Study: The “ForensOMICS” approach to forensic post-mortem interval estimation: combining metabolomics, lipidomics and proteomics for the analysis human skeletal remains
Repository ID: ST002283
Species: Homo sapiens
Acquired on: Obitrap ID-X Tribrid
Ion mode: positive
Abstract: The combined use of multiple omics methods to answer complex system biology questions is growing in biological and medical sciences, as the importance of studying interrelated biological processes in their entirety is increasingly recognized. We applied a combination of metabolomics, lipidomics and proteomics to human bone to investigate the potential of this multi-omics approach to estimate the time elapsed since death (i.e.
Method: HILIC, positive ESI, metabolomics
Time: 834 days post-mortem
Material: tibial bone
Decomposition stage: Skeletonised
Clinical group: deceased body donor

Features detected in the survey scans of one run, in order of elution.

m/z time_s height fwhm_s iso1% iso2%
549.061 246 9.2e4 27 - -
524.373 246 8.3e4 3 - -
540.445 246 5.2e4 8 - -
625.727 246 5.1e4 10 - -
888.108 246 5.0e4 9 - -
112.086 246 1.9e5 6 - -
161.114 246 1.1e5 5 - -
843.581 246 1.1e5 2 - -
229.081 246 6.8e4 5 - -
614.482 246 6.7e4 6 - -
112.039 246 6.5e4 5 - -
572.932 246 5.9e4 9 - -
924.136 246 5.9e4 6 84 -
837.089 246 5.5e4 8 - -
299.170 246 5.5e4 6 - -
533.841 246 5.2e4 8 - -
841.521 246 4.9e4 6 - -
232.154 247 2.0e5 6 - -
246.108 247 7.8e4 6 - -
213.170 248 7.2e4 6 - -
147.087 248 5.8e4 4 - -
651.119 248 5.4e4 6 - -
268.090 248 1.2e5 5 - -
116.081 248 6.7e4 5 - -
300.154 249 8.3e4 14 - -
155.117 249 5.1e4 5 - -
328.197 249 1.1e5 4 - -
170.092 249 8.2e4 6 - -
384.224 249 6.3e4 6 - -
153.065 249 5.4e4 5 - -
125.070 249 4.9e4 6 - -
252.133 250 6.3e4 5 - -
343.233 250 5.3e4 4 - -
292.127 250 3.2e5 7 - -
441.245 250 9.5e4 6 - -
363.165 250 9.0e4 6 - -
424.218 250 7.6e4 7 - -
311.170 250 7.1e4 5 - -
340.197 250 5.5e4 5 - -
133.031 251 2.3e5 5 - -
113.107 251 1.6e5 5 - -
150.058 251 1.0e5 6 - -
279.156 251 5.8e4 5 - -
428.249 251 5.7e4 7 - -
135.091 252 7.7e4 5 - -
172.040 252 5.3e4 4 - -
393.188 252 5.0e4 6 - -
314.110 252 8.9e4 3 - -
346.139 252 6.0e4 7 - -
385.148 252 5.3e4 7 - -
247.107 253 9.7e4 5 - -
139.047 253 7.3e4 5 - -
293.130 253 6.2e4 6 - -
627.100 253 6.0e4 3 - -
393.209 253 5.3e4 9 - -
385.208 253 4.9e4 7 - -
158.128 253 1.6e5 5 - -
156.076 254 3.4e5 4 - -
173.460 254 3.2e5 5 - -
312.154 254 1.9e5 6 - -
351.163 254 1.7e5 7 - -
275.102 254 1.7e5 4 - -
154.097 254 1.6e5 6 - -
493.983 254 1.5e5 3 73 -
622.438 254 1.5e5 2 - -
669.323 254 1.4e5 5 - -
337.148 254 1.2e5 2 - -
401.261 254 1.1e5 3 - -
538.343 254 1.1e5 3 - -
480.425 254 1.0e5 3 - -
598.084 254 9.5e4 5 - -
286.139 254 9.2e4 5 - -
212.042 254 9.2e4 2 - -
467.260 254 7.7e4 6 - -
713.008 254 7.0e4 9 - -
408.368 254 7.0e4 34 - -
305.156 254 6.8e4 8 - -
425.310 254 6.5e4 6 - -
464.633 254 6.2e4 13 - -
158.153 254 6.2e4 3 - -
371.192 254 6.1e4 3 - -
187.143 254 5.9e4 3 - -
508.993 254 5.7e4 14 - -
157.060 254 6.0e4 9 - -
365.179 255 5.6e4 7 - -
240.095 255 5.2e4 13 - -
110.060 256 9.4e4 5 - -
329.181 256 8.0e4 9 - -
721.505 256 7.8e4 6 46 -
152.081 256 6.2e4 5 - -
356.192 256 6.0e4 11 - -
165.102 256 5.2e4 4 - -
124.086 256 3.0e5 5 - -
378.174 256 5.9e4 9 - -
114.102 257 2.1e5 5 - -
194.117 257 1.4e5 7 - -
238.118 257 7.3e4 5 - -
184.107 257 7.2e4 6 - -
266.110 258 5.3e4 10 - -
115.086 258 6.3e4 6 - -
864.034 258 6.0e4 3 - -
252.095 258 5.9e4 5 - -
455.260 258 5.8e4 5 - -
284.159 258 5.0e4 9 - -
278.110 258 4.9e4 6 - -
236.100 259 6.4e4 6 - -
214.118 259 6.0e4 7 - -
111.091 260 1.2e5 9 - -
236.127 260 9.7e4 5 - -
173.462 260 9.0e4 4 - -
335.217 260 7.1e4 4 - -
166.086 261 1.4e5 6 - -
281.123 261 9.6e4 5 - -
311.134 261 5.8e4 7 - -
184.096 261 5.7e4 5 - -
539.717 262 5.4e4 4 - -
762.531 263 8.6e4 9 61 -
115.075 264 1.6e5 5 - -
132.101 264 1.4e5 7 - -
100.087 264 9.2e4 8 - -
384.235 264 6.4e4 5 - -
252.108 264 6.1e4 6 - -
156.113 264 6.6e4 6 - -
363.165 264 5.2e4 6 - -
461.082 265 7.3e4 4 - -
158.092 265 1.6e5 6 - -
459.084 265 1.4e5 3 - -
523.046 265 6.7e4 3 - -
525.043 265 5.6e4 5 - -
307.137 266 1.5e5 6 - -
208.107 266 1.1e5 5 - -
268.128 266 9.2e4 8 - -
172.107 266 7.1e4 6 - -
371.192 266 6.8e4 8 - -
211.107 266 5.9e4 6 - -
285.155 267 1.3e5 8 - -
155.081 267 9.8e4 7 - -
296.043 267 9.3e4 5 - -
238.058 267 8.0e4 6 - -
245.160 267 7.3e4 5 - -
418.058 267 6.1e4 3 - -
238.043 267 6.0e4 3 - -
183.076 267 3.3e5 7 10 -
128.081 267 1.0e5 5 - -
126.066 268 1.8e5 5 - -
350.180 268 6.7e4 5 - -
369.176 268 4.9e4 6 - -
316.197 269 9.7e4 7 - -
286.175 269 6.8e4 5 - -
188.102 269 5.9e4 11 - -
271.176 269 1.7e5 5 - -
202.118 269 5.4e4 5 - -
329.192 271 1.5e5 6 - -
104.070 271 7.6e4 6 - -
253.129 271 5.7e4 6 - -
129.065 271 1.8e5 6 - -
197.091 271 1.4e5 6 - -
229.129 271 1.0e5 5 - -
109.076 271 6.3e4 6 - -
169.097 271 6.1e4 6 - -
329.181 272 1.5e5 8 - -
312.165 272 6.7e4 6 - -
147.089 272 5.7e4 5 - -
198.123 272 5.7e4 7 - -
203.138 272 5.7e4 6 - -
735.527 272 5.2e4 6 - -
173.461 272 1.2e5 3 - -
143.081 272 1.1e5 5 - -
213.170 272 7.3e4 6 - -
181.144 272 6.4e4 6 - -
354.248 272 5.2e4 5 - -
209.128 272 5.2e4 6 - -
627.100 272 5.0e4 5 100 -
114.102 273 1.1e5 5 - -
212.102 273 7.4e4 5 - -
690.493 274 2.3e5 3 - -
734.521 274 2.3e5 9 - -
814.574 274 2.1e5 2 - -
822.069 274 1.6e5 3 - -
168.065 274 1.5e5 6 - -
479.308 274 1.5e5 3 - -
553.723 274 1.4e5 3 - -
749.036 274 1.4e5 11 - -
534.386 274 1.1e5 7 - -
636.778 274 1.1e5 5 65 -
607.762 274 1.1e5 3 - -
863.534 274 1.1e5 3 - -
577.867 274 1.1e5 6 - -
554.392 274 9.8e4 2 - -
524.373 274 9.3e4 10 - -
887.607 274 9.0e4 3 60 -
611.386 274 8.9e4 4 - -
924.137 274 8.7e4 5 - -
729.590 274 8.3e4 9 - -
668.982 274 8.3e4 3 - -
844.585 274 8.2e4 8 - -
921.688 274 8.1e4 6 - -
798.498 274 7.8e4 6 - -
722.508 274 7.1e4 5 - -
597.045 274 6.3e4 16 - -
789.610 274 6.1e4 5 - -
397.207 274 6.0e4 14 - -
626.061 274 6.0e4 9 - -
251.111 274 5.8e4 5 - -
666.467 274 5.4e4 12 - -
597.334 274 5.2e4 4 - -
284.206 274 4.9e4 9 - -
665.794 274 4.9e4 6 - -
568.398 275 1.1e5 3 - -
351.163 275 8.1e4 10 - -
190.097 275 6.5e4 6 - -
312.154 276 1.0e5 7 - -
281.121 276 9.2e4 7 - -
400.218 276 7.8e4 16 - -
640.402 276 6.1e4 9 64 -
256.153 276 5.3e4 6 - -
144.113 276 3.1e5 5 - -
422.200 276 6.6e4 10 - -
118.122 277 6.9e4 6 - -
244.128 279 1.3e5 6 - -
151.086 279 1.3e5 6 - -
285.155 279 9.1e4 7 - -
181.096 279 7.4e4 7 - -
121.076 279 6.8e4 5 - -
158.117 279 6.7e4 5 - -
181.058 279 5.9e4 9 - -
248.100 279 4.8e4 5 - -
173.461 279 2.7e5 2 - -
112.050 279 1.0e5 5 - -
292.174 279 6.4e4 7 - -
492.815 279 6.1e4 7 - -
307.137 279 5.2e4 10 - -
585.334 279 5.1e4 6 - -
110.071 280 9.5e4 5 - -
159.076 280 7.5e4 7 - -
165.102 280 5.8e4 7 - -
170.128 281 2.2e5 5 - -
170.092 281 7.1e4 10 - -
280.126 281 5.9e4 7 - -
141.102 281 5.7e4 8 - -
365.143 281 1.1e5 6 - -
261.155 281 7.3e4 5 - -
171.076 282 9.0e4 5 - -
254.053 282 8.6e4 5 - -
355.160 283 3.5e5 6 17 -
199.071 283 3.4e5 6 11 -
377.143 283 2.0e5 6 - -
363.165 283 1.2e5 6 - -
343.160 283 7.5e4 5 - -
211.118 283 6.2e4 5 - -
127.086 284 1.0e5 8 - -
330.212 284 5.0e4 6 - -
437.235 284 5.0e4 8 - -
144.982 284 2.7e5 64 - -
339.165 284 1.0e5 8 - -
194.066 284 1.0e5 5 - -
378.174 284 7.5e4 6 - -
539.716 284 5.7e4 6 - -
292.126 284 5.5e4 9 - -
385.148 284 5.4e4 5 - -
201.134 285 2.6e5 8 - -
325.232 285 2.4e5 11 - -
226.118 285 1.7e5 6 - -
112.089 285 1.2e5 8 - -
636.778 285 9.4e4 3 - -
356.192 285 7.5e4 8 - -
666.467 285 6.2e4 12 - -
557.913 286 3.1e5 8 - -
492.244 286 2.7e5 6 31 -
271.139 286 2.1e5 7 - -
992.742 286 2.1e5 9 64 17
183.076 286 2.1e5 6 - -
728.586 286 1.8e5 6 - -
438.378 286 1.7e5 4 - -
300.201 286 1.7e5 23 - -
482.404 286 1.6e5 6 - -
753.971 286 1.6e5 4 - -
433.283 286 1.5e5 2 - -
788.606 286 1.5e5 5 - -
491.874 286 1.4e5 5 - -
349.182 286 1.3e5 4 - -
112.082 286 1.3e5 7 - -
905.693 286 1.3e5 24 - -
316.197 286 1.2e5 5 - -
596.508 286 1.2e5 11 - -
521.334 286 1.2e5 6 - -
861.667 286 1.2e5 6 - -
964.711 286 1.2e5 4 78 -
844.082 286 1.1e5 4 60 -
901.622 286 1.1e5 4 60 -
305.156 286 1.0e5 3 - -
393.209 286 1.0e5 6 - -
563.735 286 9.5e4 8 - -
329.192 286 9.3e4 5 - -
556.440 286 8.4e4 2 - -
112.091 286 7.5e4 6 - -
372.259 286 6.9e4 4 - -
309.095 286 6.5e4 6 - -
156.076 286 6.4e4 10 - -
572.932 286 6.2e4 14 - -
950.722 286 6.1e4 6 - -
584.471 286 6.0e4 4 - -
434.202 286 5.4e4 9 - -
242.149 286 5.2e4 8 - -
514.226 286 5.1e4 4 - -
284.160 286 4.9e4 23 - -
779.046 286 4.9e4 5 - -
243.144 287 6.1e4 8 - -
130.097 287 2.8e5 6 - -
344.192 287 6.0e4 6 - -
266.110 288 1.4e5 9 - -
119.060 288 1.1e5 5 - -
129.084 288 9.9e4 4 - -
113.083 288 8.4e4 9 - -
226.068 289 2.0e5 5 - -
598.418 289 6.3e4 10 - -
543.840 289 5.4e4 5 - -
886.048 289 5.3e4 10 - -
337.148 289 5.2e4 15 - -
170.080 289 4.9e4 3 - -
128.084 290 3.4e5 7 - -
173.462 290 1.4e5 2 - -
245.160 290 1.3e5 5 - -
583.742 290 8.0e4 9 - -
492.815 290 5.8e4 3 - -
295.137 290 5.4e4 8 - -
680.804 290 5.2e4 4 - -
351.163 290 2.4e5 7 - -
312.154 290 1.6e5 8 - -
105.065 291 5.4e4 5 - -
311.170 292 1.6e5 6 - -
145.133 292 9.9e4 8 - -
442.229 292 6.0e4 11 - -
129.078 293 1.5e5 5 - -
111.055 293 1.4e5 5 - -
314.156 294 1.6e5 6 - -
245.185 294 7.0e4 14 - -
252.095 294 1.8e5 7 - -
256.153 294 1.6e5 6 - -
199.107 294 1.5e5 6 - -
171.123 295 3.5e5 6 - -
213.086 295 6.4e4 8 - -
238.143 295 5.6e4 6 - -
274.164 295 5.5e4 5 - -
185.091 295 5.4e4 6 - -
267.105 296 3.3e5 5 15 -
228.097 296 2.8e5 5 11 -
212.102 296 1.9e5 6 - -
279.169 296 9.9e4 8 - -
230.113 296 9.4e4 5 - -
313.149 296 8.1e4 5 - -
256.128 296 7.6e4 12 - -
945.649 296 6.8e4 6 - -
245.124 296 1.7e5 9 - -
136.086 296 1.6e5 5 - -
104.107 296 1.5e5 5 - -
821.568 296 1.5e5 17 - -
218.138 296 9.5e4 6 - -
174.123 296 8.0e4 7 - -
290.181 296 7.5e4 5 - -
200.102 296 6.7e4 8 - -
330.176 296 6.4e4 5 - -
110.071 296 6.4e4 6 - -
241.129 296 6.2e4 10 - -
144.065 296 5.1e4 10 - -
508.993 296 5.0e4 34 - -
389.102 297 2.2e5 5 - -
287.162 297 1.8e5 4 - -
242.116 297 1.8e5 5 - -
572.157 297 1.7e5 4 20 -
352.158 297 7.6e4 5 - -
534.219 297 5.1e4 5 - -
229.121 297 4.9e4 2 - -
139.086 297 2.2e5 5 - -
187.107 297 7.1e4 6 - -
154.122 297 6.2e4 7 - -
285.122 297 6.0e4 5 - -
131.081 298 9.6e4 8 - -
222.019 299 7.2e4 7 - -
339.165 299 7.1e4 11 - -
269.160 299 5.0e4 7 - -
102.066 299 7.4e4 6 - -
423.274 300 1.1e5 11 - -
160.107 300 7.2e4 9 - -
297.118 300 6.6e4 6 - -
356.192 300 5.5e4 12 - -
143.117 301 3.3e5 5 - -
778.043 301 3.3e5 3 - -
860.664 301 2.6e5 16 - -
505.890 301 2.6e5 61 - -
270.144 301 2.6e5 10 18 -
537.675 301 2.0e5 9 - -
772.612 301 1.9e5 16 - -
297.155 301 1.7e5 7 - -
721.505 301 1.5e5 9 - -
731.958 301 1.4e5 22 - -
355.208 301 1.4e5 3 - -
771.049 301 1.2e5 9 - -
328.196 301 1.0e5 8 - -
285.155 301 9.3e4 7 - -
